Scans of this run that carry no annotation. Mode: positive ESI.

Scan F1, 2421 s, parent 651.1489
143.107,11
149.024,3
157.122,14
159.138,3
169.026,3
171.138,79
172.141,7
173.117,2
175.133,34
176.136,4
177.112,3
199.169,8
227.201,100
228.204,12
233.175,16
234.178,2
251.186,2
255.232,19
256.234,3
264.065,2
283.263,10
284.294,4
285.010,5
291.216,4
299.061,4
307.263,4
309.278,6
334.160,2
355.070,5
359.028,5
416.149,3

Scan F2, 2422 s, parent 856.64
177.089,2
199.169,87
200.173,11
227.201,100
228.204,15
299.061,2
355.070,2
359.028,3

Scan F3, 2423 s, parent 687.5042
195.084,12
225.042,5
227.201,18
233.175,82
251.185,6
255.232,10
261.221,13
279.122,9
285.009,29
286.009,6
291.216,17
299.062,30
307.264,25
309.227,6
310.309,14
323.259,5
355.069,49
356.071,16
357.067,12
359.029,39
360.028,18
361.026,15
363.940,5
367.270,9
389.160,11
416.147,100
417.153,26
418.145,6
429.233,62
430.235,15
447.292,5
457.264,11
458.268,13
462.189,5
563.375,5
687.508,5

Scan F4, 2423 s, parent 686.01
149.023,51
157.122,37
159.138,10
167.034,8
167.056,7
175.133,100
176.136,11
195.084,18
225.042,9
227.200,26
233.175,44
234.177,6
255.232,13
261.221,11
264.065,6
270.279,8
279.123,9
284.295,9
285.009,15
291.216,9
299.062,18
307.262,15
310.310,28
355.070,18
356.070,7
359.029,41
360.029,17
361.026,7
367.269,6
389.159,8
416.147,45
429.233,15
457.265,25
458.269,10
459.267,6
679.460,8

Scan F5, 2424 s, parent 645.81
149.024,11
157.122,44
159.138,9
171.116,7
173.060,6
173.072,7
173.133,6
175.133,100
176.136,10
177.112,7
227.200,8
233.174,35
251.184,6
261.221,10
264.065,15
283.262,6
284.294,12
285.009,24
291.217,7
299.062,19
300.062,7
304.096,11
305.102,7
307.263,14
337.925,9
355.070,22
356.071,8
359.028,28
360.028,8
361.027,7
362.139,14
420.181,6
505.333,6
509.272,6
563.377,7
621.417,8

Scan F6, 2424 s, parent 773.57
167.034,28
171.117,15
173.060,10
175.133,100
176.136,13
177.112,13
184.073,16
211.148,10
227.201,22
233.175,49
239.237,13
251.183,10
255.232,13
265.195,10
285.009,23
299.061,34
301.141,31
303.268,11
307.263,42
311.295,18
312.298,14
313.273,50
323.257,10
355.070,34
356.070,12
359.028,54
360.029,14
361.029,11
381.351,15
391.336,18
399.250,15
409.346,72
410.349,18
416.145,11
427.356,24
756.551,16

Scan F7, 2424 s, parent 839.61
175.133,6
199.169,92
200.173,12
227.201,100
228.204,15
233.174,2
285.009,2
299.062,2
307.263,3
337.926,2
355.070,3
359.028,5
363.940,5
820.686,3

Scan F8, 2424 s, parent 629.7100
133.086,5
147.102,2
149.045,4
157.122,8
167.056,7
175.133,20
223.064,25
224.064,6
225.043,18
225.062,2
226.043,4
227.022,3
227.201,100
228.204,18
233.175,8
268.978,6
281.051,3
284.295,4
285.010,53
286.010,16
287.007,10
299.062,36
300.062,11
301.060,7
303.020,4
307.263,3
341.016,2
355.070,59
356.070,26
357.068,17
358.068,4
359.028,29
360.029,11
361.026,9
373.080,4

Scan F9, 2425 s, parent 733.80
155.107,2
157.122,34
158.126,3
159.138,10
167.034,3
173.118,5
175.133,100
176.136,10
215.164,3
231.159,2
233.175,46
234.178,5
251.185,4
264.065,3
285.009,5
291.216,12
299.061,4
307.262,6
309.227,4
337.924,2
349.258,5
355.070,6
359.028,7
360.027,2
361.026,2
362.138,3
367.267,4
389.248,2
407.300,2
425.309,2
447.291,2
449.338,3
505.336,4
563.376,4
621.419,4
679.459,3

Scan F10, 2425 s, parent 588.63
133.086,17
149.023,6
157.122,43
159.138,9
171.138,19
173.072,5
173.118,6
175.133,100
176.136,10
179.064,12
199.169,6
215.164,3
227.200,33
228.204,7
233.175,45
234.178,6
251.184,5
264.065,11
284.293,8
285.009,6
291.214,9
304.097,6
307.263,3
309.225,4
334.169,8
349.257,2
355.070,6
359.026,5
362.138,10
363.144,4
416.147,6
420.190,4
421.185,4
489.157,7
505.334,3
563.377,4

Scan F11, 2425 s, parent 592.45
157.122,4
171.138,84
172.141,11
175.133,12
227.200,100
228.204,19
233.175,5
239.095,2
284.295,3
285.009,5
299.061,2
310.310,3
355.069,3
416.146,3

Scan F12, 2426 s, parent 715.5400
149.023,2
157.122,36
158.126,3
159.138,9
173.117,5
175.133,100
176.137,10
177.112,3
215.164,2
227.200,94
228.204,13
231.159,4
233.174,40
234.179,8
251.184,5
285.010,6
291.216,10
299.061,2
301.140,4
307.263,12
308.266,2
309.227,5
355.070,7
356.071,2
359.028,12
360.029,2
367.268,5
425.310,2
447.289,4
505.331,2
679.458,5

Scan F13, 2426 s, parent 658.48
139.021,11
149.023,100
157.122,33
167.034,16
175.133,77
176.136,8
193.068,14
195.084,85
196.087,13
200.950,12
227.201,67
228.204,18
233.175,37
284.295,91
285.010,12
299.062,10
302.133,9
307.263,11
355.070,14
357.188,15
358.196,62
359.028,17
359.199,16
381.028,9
386.227,12
389.160,55
390.166,42
391.163,15
406.126,11
416.144,10
430.217,62
431.221,20
461.078,10
462.189,48
463.193,17
464.189,8

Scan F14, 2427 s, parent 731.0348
215.164,7
227.200,7
231.159,3
233.175,100
234.178,12
251.185,9
255.232,3
264.066,3
285.009,11
291.216,27
292.219,3
299.062,12
301.141,21
302.146,4
307.263,21
308.266,5
309.225,11
349.257,11
355.070,19
356.069,6
359.028,15
363.940,5
367.268,11
399.251,13
400.254,3
407.301,8
425.311,4
447.291,6
449.339,17
450.343,6
465.344,6
483.352,6
505.339,5
563.373,7
621.418,7
679.459,10

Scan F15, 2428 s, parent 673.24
139.021,5
149.023,22
157.122,10
175.133,26
193.068,7
195.084,43
200.950,13
227.200,95
228.204,17
233.175,11
240.998,9
257.011,5
275.020,5
284.295,26
285.009,9
285.298,5
299.061,6
302.133,7
355.070,10
356.179,6
357.188,13
358.195,44
359.027,8
359.198,8
374.154,11
381.028,25
386.227,10
389.160,35
390.167,24
406.126,17
416.144,8
430.217,100
431.220,22
437.091,16
462.189,82
463.192,20

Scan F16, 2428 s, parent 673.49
139.021,6
149.023,25
157.122,9
175.133,25
193.068,7
195.084,43
200.950,12
227.200,100
228.204,20
233.175,10
240.999,9
275.020,6
284.295,29
285.010,8
285.298,6
299.061,7
302.133,7
355.069,9
356.180,6
357.187,11
358.196,43
359.028,8
359.199,8
374.154,10
381.028,25
386.227,10
389.160,34
390.166,25
401.176,6
406.126,15
416.143,9
430.217,96
431.220,27
437.091,16
462.189,77
463.192,20

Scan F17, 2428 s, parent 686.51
149.023,38
157.122,40
159.138,9
167.056,10
175.133,100
176.137,12
195.084,14
225.043,13
227.201,34
233.175,43
239.094,7
255.232,14
261.221,10
270.279,9
279.123,10
284.295,8
285.009,18
291.216,9
299.062,22
307.263,19
310.311,19
329.177,8
353.302,8
355.070,24
356.070,7
359.028,48
360.029,16
361.026,11
416.147,47
417.154,10
429.233,23
457.264,16
458.267,7
638.454,9
639.455,7
686.504,11

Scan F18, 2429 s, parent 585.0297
227.200,100
228.204,19
233.174,17
234.178,3
251.185,2
264.066,2
284.295,3
291.216,4
311.295,3
362.138,3
368.352,13
369.356,11
457.266,2

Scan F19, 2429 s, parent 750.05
157.122,35
159.138,9
167.034,7
173.118,5
175.133,100
176.136,10
184.073,6
197.154,6
227.200,18
233.175,51
234.179,8
251.185,5
283.974,10
285.009,14
291.216,12
293.898,5
299.061,8
307.263,15
309.228,6
337.925,17
349.259,5
355.070,22
356.071,7
359.028,16
360.028,6
363.940,31
364.946,6
367.268,5
447.293,5
478.081,5
505.105,5
505.337,5
563.375,5
621.419,6
679.460,7
737.503,6

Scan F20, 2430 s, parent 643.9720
177.112,13
227.200,30
233.175,100
234.177,12
251.184,12
255.232,36
261.221,14
264.065,11
284.294,32
285.010,30
285.297,10
291.216,23
299.062,28
300.063,11
304.098,12
307.263,29
309.227,12
310.310,10
323.257,9
327.289,10
337.925,12
355.070,35
356.070,13
357.067,11
359.028,43
360.029,13
361.026,9
362.140,13
367.268,12
417.152,6
420.182,11
505.335,11
545.293,10
563.376,10
621.418,14
624.464,6

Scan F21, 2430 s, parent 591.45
133.086,3
157.122,8
171.138,76
172.141,9
175.133,19
227.200,100
228.204,16
233.175,7
239.095,2
284.294,8
285.010,8
299.061,4
310.310,5
355.069,5

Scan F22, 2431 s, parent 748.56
157.122,37
158.126,4
159.138,9
167.034,6
173.117,6
175.133,100
176.136,11
184.073,5
197.154,8
227.200,21
233.175,48
234.178,7
251.185,4
264.066,5
283.974,8
285.009,10
291.216,11
293.898,4
299.061,9
307.263,11
309.226,4
337.924,13
349.258,5
355.069,15
356.070,5
359.028,15
360.028,5
361.026,4
363.940,24
364.945,5
447.292,6
505.333,7
563.376,7
621.419,8
679.460,8
737.501,8

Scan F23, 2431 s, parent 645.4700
149.023,7
157.122,40
159.138,8
173.117,6
173.133,8
175.133,100
176.136,8
177.112,7
227.200,9
233.175,32
234.178,6
255.231,6
261.221,7
264.066,15
283.263,6
284.295,17
285.010,21
291.216,7
299.061,18
300.062,6
304.097,11
305.103,7
307.263,18
337.925,9
355.070,17
356.069,8
359.029,27
360.030,8
361.026,7
362.139,12
420.183,8
447.291,6
505.335,7
545.293,6
621.418,7
643.476,7

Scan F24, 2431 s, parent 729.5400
157.122,32
158.126,4
159.138,9
173.117,6
175.133,100
176.136,10
189.016,3
199.169,5
215.164,4
227.200,6
233.175,47
234.178,7
251.185,4
255.231,4
284.294,4
285.009,6
291.217,11
299.061,4
301.141,24
307.263,8
309.227,5
311.295,4
349.258,4
355.070,9
356.069,3
359.028,9
360.028,4
367.268,4
399.251,11
425.310,4
447.292,4
449.339,7
563.376,4
621.420,4
679.459,5
712.519,3

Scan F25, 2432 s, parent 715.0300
149.023,5
157.122,37
158.126,2
159.138,8
173.117,7
175.133,100
176.136,10
177.112,4
215.164,3
225.043,2
227.200,96
228.203,6
233.175,50
234.178,8
251.185,3
283.263,4
284.295,5
285.010,9
291.215,9
299.061,5
301.141,9
307.263,15
309.226,4
311.293,3
355.069,7
359.028,12
360.029,2
367.268,6
384.233,6
399.249,2
403.249,2
425.309,3
447.292,2
563.373,2
621.413,2
679.459,2

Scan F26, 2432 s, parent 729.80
157.122,37
158.126,4
159.138,10
171.005,3
173.117,5
175.133,100
176.136,11
189.015,5
199.169,5
215.164,3
227.200,7
233.174,43
234.179,6
251.185,4
255.231,3
285.009,8
291.216,10
299.061,5
301.140,22
302.144,4
307.262,8
309.227,6
349.258,3
355.069,9
356.071,3
359.027,9
367.268,4
399.250,12
400.254,5
447.292,3
449.338,5
505.334,4
563.375,4
621.417,3
679.457,4
712.516,4

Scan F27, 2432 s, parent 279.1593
57.071,15
69.071,3
71.086,3
72.938,3
81.070,2
83.086,3
90.948,5
95.086,3
97.102,3
109.102,2
116.948,2
118.943,41
136.953,28
149.023,100
150.027,9
160.990,36
161.992,2
177.005,3
179.000,73
180.003,5
197.011,2

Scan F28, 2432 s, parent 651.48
143.107,4
147.102,3
149.024,4
157.122,24
159.138,5
167.056,3
169.026,4
171.138,80
172.141,6
173.117,3
175.075,3
175.133,55
176.136,6
177.112,4
199.169,8
215.164,3
227.201,100
228.204,12
233.175,23
255.232,6
264.064,3
283.263,21
284.266,4
284.295,5
285.010,7
291.217,6
299.062,7
307.262,6
309.227,3
309.278,7
353.304,4
355.070,8
359.028,10
360.029,3
367.270,3
416.146,3

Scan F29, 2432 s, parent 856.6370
71.086,4
73.029,2
81.071,3
85.102,3
87.045,3
89.060,7
95.086,4
113.060,3
117.091,3
199.169,100
200.173,13
227.200,97
228.204,14

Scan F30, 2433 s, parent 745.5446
215.164,6
227.200,29
228.204,6
231.159,6
233.175,100
234.178,10
251.185,9
261.221,7
285.009,12
291.216,28
299.062,12
301.141,7
307.263,19
309.228,10
311.294,44
312.298,50
313.302,8
349.258,11
355.070,17
356.069,7
357.069,5
359.028,21
360.029,8
367.269,9
389.251,5
407.299,7
413.266,16
414.269,6
425.312,8
447.291,7
505.336,8
563.377,7
621.418,9
679.459,9
680.460,5
737.503,11

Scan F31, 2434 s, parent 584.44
123.117,2
133.086,4
149.023,2
157.122,9
175.133,22
176.136,2
227.201,100
228.204,16
233.175,8
283.262,2
284.294,4
311.294,5
368.352,14
369.356,4

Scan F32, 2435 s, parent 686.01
149.023,42
157.122,41
159.138,8
175.133,95
176.136,9
195.084,11
199.169,13
225.043,12
227.201,37
233.175,41
239.094,7
255.231,14
270.279,8
274.140,9
279.123,11
284.295,10
285.009,19
291.217,7
299.062,24
307.263,24
310.310,23
329.178,10
339.287,9
353.302,100
354.306,35
355.069,22
359.028,44
360.029,16
361.026,12
416.147,55
429.234,23
457.263,16
520.302,7
638.453,14
668.498,7
684.499,7

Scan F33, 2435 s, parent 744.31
157.122,19
159.138,5
173.118,3
175.133,52
176.136,6
227.200,13
233.175,26
234.178,3
251.185,3
261.221,3
285.010,5
291.216,6
299.061,5
301.141,6
307.263,4
309.226,3
311.294,100
312.297,28
313.301,3
349.258,3
355.069,6
359.028,6
367.269,3
389.251,2
413.266,11
414.269,4
447.293,3
505.334,2
563.377,3
621.419,4
679.460,4
737.503,4

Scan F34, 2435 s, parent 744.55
157.122,21
159.138,5
173.117,3
175.133,56
176.136,6
177.112,2
227.201,16
228.204,2
233.175,27
234.178,4
251.185,3
261.221,5
285.009,6
291.216,6
299.061,7
300.061,2
301.141,8
307.263,4
309.227,3
311.294,100
312.297,30
313.301,4
349.258,3
355.070,6
359.028,7
360.028,3
361.027,2
367.268,2
413.266,13
414.269,4
447.292,3
505.334,3
563.375,3
621.417,4
679.460,4
737.500,4

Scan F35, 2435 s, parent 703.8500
149.023,18
157.122,27
159.138,8
175.133,72
176.136,7
177.113,6
195.084,6
197.154,15
227.200,59
228.204,7
233.174,31
261.221,14
267.882,5
284.295,18
285.009,15
285.298,11
291.216,7
293.898,12
299.061,16
307.263,26
333.930,5
337.925,9
355.069,22
356.070,7
359.028,23
360.031,7
361.026,5
363.940,49
401.123,5
416.147,100
417.149,16
429.233,65
430.236,11
457.263,7
563.375,5
679.455,6

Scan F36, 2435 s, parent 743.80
157.122,18
159.138,5
173.118,3
175.133,50
176.136,5
215.164,2
227.200,12
233.175,25
234.178,3
251.185,3
261.221,4
285.009,5
291.216,6
299.061,6
301.141,6
307.263,4
309.227,2
311.294,100
312.297,26
313.301,4
349.258,2
355.069,6
359.028,7
360.029,3
361.027,2
367.268,3
413.266,10
414.269,3
505.334,2
621.420,3
679.461,3
737.502,4

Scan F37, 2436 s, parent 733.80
155.107,2
157.122,37
158.126,3
159.138,10
167.034,2
173.117,6
175.133,100
176.136,9
184.073,2
193.143,2
215.164,4
231.159,2
233.175,49
234.178,6
251.186,6
264.065,2
285.009,4
291.216,10
299.061,5
307.263,4
309.226,5
349.258,3
355.070,5
359.028,7
360.028,3
361.027,2
362.140,2
363.939,3
367.269,4
425.309,3
449.339,3
505.334,2
563.376,3
621.419,3
679.456,3

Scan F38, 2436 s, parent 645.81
135.117,4
149.024,13
157.122,40
159.138,8
167.056,7
171.117,4
173.060,7
173.072,7
173.117,7
175.133,100
176.136,10
177.112,4
227.200,9
233.175,41
261.220,4
264.066,15
284.295,21
285.010,20
291.216,11
293.897,4
299.061,15
304.096,9
307.264,14
337.925,10
355.069,18
356.070,8
359.029,22
360.027,11
361.025,7
362.139,12
420.180,4
447.293,7
509.271,7
545.291,8
563.375,8
621.420,8

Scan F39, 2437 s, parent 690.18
149.023,31
157.122,39
158.126,5
159.138,10
167.034,6
173.117,6
175.133,100
176.136,8
225.043,5
227.200,5
233.175,45
234.178,5
284.295,8
285.009,19
291.216,10
299.061,11
307.263,13
309.227,5
313.272,7
327.289,16
349.258,5
355.070,24
356.071,6
359.028,20
360.029,7
361.025,5
363.940,8
389.161,7
401.123,5
416.147,38
417.151,13
418.145,6
429.233,19
430.236,8
621.416,5
679.457,5

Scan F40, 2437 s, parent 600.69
133.086,12
157.122,40
159.138,7
166.126,3
167.056,4
173.117,6
175.133,100
176.137,8
193.144,4
195.083,4
226.216,4
227.201,4
233.175,35
234.178,6
251.184,6
255.232,7
264.064,7
282.278,2
283.262,7
284.294,23
285.009,5
285.298,5
291.216,8
299.062,7
301.060,7
304.097,7
307.263,4
309.228,4
355.070,6
359.028,5
362.138,10
367.268,6
420.183,4
447.291,5
505.334,7
563.374,6

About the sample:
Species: Theonella swinhoei
MS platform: Q Exactive
Preparation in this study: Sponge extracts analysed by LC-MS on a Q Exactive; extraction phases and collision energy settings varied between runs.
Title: Theonella swinhoei (white chemotype)
